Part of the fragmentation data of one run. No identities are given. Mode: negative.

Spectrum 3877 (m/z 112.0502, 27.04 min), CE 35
+ below 5%: 100.1258 71.4785 79.4823
+++ above 20% of base peak: 112.0502 68.9943

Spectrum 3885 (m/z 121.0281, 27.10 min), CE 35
++ 5-20%: 93.0332 94.9917 92.9199
+++ above 20% of base peak: 121.0281

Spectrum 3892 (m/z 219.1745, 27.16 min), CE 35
+ below 5%: 219.2592 219.1164 219.0777 219.0993
+++ above 20% of base peak: 219.1747

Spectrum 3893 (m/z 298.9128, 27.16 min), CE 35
+ below 5%: 259.1064 210.2133 85.9003
++ 5-20%: 214.9130 298.9139 232.9237
+++ above 20% of base peak: 280.9026

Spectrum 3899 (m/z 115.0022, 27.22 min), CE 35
+ below 5%: 107.9029 61.9069
++ 5-20%: 115.0023 68.9943 71.0489 59.0125 107.8946
+++ above 20% of base peak: 71.0124

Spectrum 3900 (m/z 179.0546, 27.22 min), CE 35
+++ above 20% of base peak: 179.0553 161.0441 145.1106 102.0738 90.0520

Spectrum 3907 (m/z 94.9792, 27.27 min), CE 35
+++ above 20% of base peak: 76.9686 94.9791

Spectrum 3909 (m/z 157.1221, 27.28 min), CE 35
+ below 5%: 134.9711 87.0073 60.9941
++ 5-20%: 113.0592 90.9698
+++ above 20% of base peak: 157.1222

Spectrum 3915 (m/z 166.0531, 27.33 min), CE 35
+ below 5%: 80.9637 122.9659
++ 5-20%: 68.9943
+++ above 20% of base peak: 166.0530 79.9559

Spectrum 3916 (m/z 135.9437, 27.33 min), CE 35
+ below 5%: 80.9638 94.9789 93.0333
+++ above 20% of base peak: 109.9406 135.9436

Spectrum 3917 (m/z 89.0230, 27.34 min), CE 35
+ below 5%: 62.3398 61.2567 58.1716 60.8772
+++ above 20% of base peak: 89.0230

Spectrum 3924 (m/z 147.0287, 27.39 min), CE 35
+++ above 20% of base peak: 147.0281 97.9847 97.4579 74.2475 78.7329 57.5022 51.7134

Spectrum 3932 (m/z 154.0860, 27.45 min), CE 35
++ 5-20%: 127.0248 85.0029 148.3199 102.7437 70.1742 56.8655 100.6031 70.2311 87.5814 64.8603
+++ above 20% of base peak: 154.0861

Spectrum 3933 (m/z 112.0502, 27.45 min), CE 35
+ below 5%: 100.8860 85.0277 97.0931
+++ above 20% of base peak: 112.0502 68.9942

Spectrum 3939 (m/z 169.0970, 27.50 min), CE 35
+ below 5%: 68.0124 125.0962 142.1231 123.0908 139.1133
++ 5-20%: 71.0124
+++ above 20% of base peak: 169.0969

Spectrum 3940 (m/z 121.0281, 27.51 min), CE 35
++ 5-20%: 79.9559
+++ above 20% of base peak: 121.0281 94.9913 93.0330

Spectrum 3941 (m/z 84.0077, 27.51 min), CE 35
+++ above 20% of base peak: 63.6299 59.6263 65.1254 54.9663 54.1086 52.2864

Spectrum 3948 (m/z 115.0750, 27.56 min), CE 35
+ below 5%: 58.0748 64.9565
++ 5-20%: 68.9942
+++ above 20% of base peak: 71.0124 115.0750

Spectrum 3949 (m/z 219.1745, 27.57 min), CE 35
+ below 5%: 219.0915 219.2098 219.1295 219.1158 219.2488 219.2721
+++ above 20% of base peak: 219.1746

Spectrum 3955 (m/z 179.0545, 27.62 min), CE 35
+++ above 20% of base peak: 179.0544 87.0074 99.0077 161.0440 72.0980

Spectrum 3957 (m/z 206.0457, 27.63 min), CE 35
++ 5-20%: 79.9558
+++ above 20% of base peak: 166.0531

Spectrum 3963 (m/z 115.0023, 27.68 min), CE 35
+ below 5%: 81.1032 75.9911
++ 5-20%: 71.0485 115.0025 68.9941
+++ above 20% of base peak: 71.0124

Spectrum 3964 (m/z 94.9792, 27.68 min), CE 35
+++ above 20% of base peak: 76.9685 94.9791

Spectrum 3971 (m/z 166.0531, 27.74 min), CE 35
+ below 5%: 68.9943 80.9637 122.9658
+++ above 20% of base peak: 166.0530 79.9559

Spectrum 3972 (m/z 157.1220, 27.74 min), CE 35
+ below 5%: 128.9891 58.0277 73.0274
++ 5-20%: 113.0595 90.9698
+++ above 20% of base peak: 157.1221

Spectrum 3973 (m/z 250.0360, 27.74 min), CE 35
+ below 5%: 79.9559
+++ above 20% of base peak: 166.0531

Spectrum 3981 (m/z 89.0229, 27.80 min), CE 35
+ below 5%: 73.0102 77.0097 69.0154
+++ above 20% of base peak: 89.0230

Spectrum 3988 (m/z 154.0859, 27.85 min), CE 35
++ 5-20%: 127.0246 85.0027 141.1985 68.1939 75.5231 109.3105 52.7502 57.2109 52.5026
+++ above 20% of base peak: 154.0859

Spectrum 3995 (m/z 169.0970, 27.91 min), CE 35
+ below 5%: 125.0961 142.1228 82.0279 66.0335
++ 5-20%: 71.0124
+++ above 20% of base peak: 169.0968

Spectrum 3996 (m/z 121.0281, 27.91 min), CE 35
++ 5-20%: 70.9720 63.9321 57.9972
+++ above 20% of base peak: 121.0282 93.0330 79.9560

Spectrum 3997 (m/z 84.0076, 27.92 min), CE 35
+++ above 20% of base peak: 60.2450 74.1610

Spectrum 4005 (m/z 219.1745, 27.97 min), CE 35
+ below 5%: 219.2593 219.1393 219.0793 219.2199 219.1178
+++ above 20% of base peak: 219.1746

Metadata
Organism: Mus musculus
MS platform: Thermo Q Exactive Orbitrap
Treatment: 13C-glucose infusion of dam for 3 hours
Genotype: wild type dam
Health: normal pregnancy (euglycemic)
Material: fetal brain
Time: embryonic day 15
Sample: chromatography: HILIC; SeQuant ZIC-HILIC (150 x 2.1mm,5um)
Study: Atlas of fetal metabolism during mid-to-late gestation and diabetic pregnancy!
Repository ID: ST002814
